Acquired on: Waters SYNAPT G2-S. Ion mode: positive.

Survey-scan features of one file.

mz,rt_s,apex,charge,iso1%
171.420,842,2.6e2,-,-
219.925,842,2.6e2,-,-
263.859,842,2.1e2,-,-
193.132,842,1.9e2,-,-
159.968,842,1.7e2,-,-
173.961,842,1.5e2,-,-
218.867,846,9.2e2,-,-
210.941,846,7.8e2,-,-
250.953,846,6.5e2,-,-
206.950,846,5.3e2,-,-
386.834,846,3.8e2,-,-
212.395,846,3.6e2,-,-
335.866,846,2.9e2,-,-
189.934,846,2.6e2,-,-
260.862,846,2.5e2,-,-
142.930,846,2.5e2,-,-
329.849,846,2.2e2,-,-
242.893,846,2.1e2,-,-
220.929,850,3.9e2,-,-
228.887,850,2.9e2,-,-
407.787,850,1.8e2,-,-
247.882,854,4.7e2,-,-
193.950,854,4.6e2,-,-
174.938,854,4.2e2,-,-
115.939,854,2.7e2,-,-
288.860,854,2.7e2,-,-
269.870,854,2.2e2,-,-
252.896,857,3.7e2,-,-
238.939,857,3.7e2,-,-
180.918,857,3.6e2,-,-
270.889,857,3.2e2,-,-
226.965,857,2.7e2,-,-
251.902,862,6.3e2,-,-
202.892,862,3.4e2,-,-
227.949,862,3.2e2,-,-
291.867,862,2.9e2,-,-
119.089,862,2.1e2,-,-
350.891,862,1.9e2,-,-
370.832,862,1.3e2,-,-
160.960,865,2.1e2,-,-
217.856,870,1.9e2,-,-
173.961,870,1.9e2,-,-
269.971,873,1.4e2,-,-
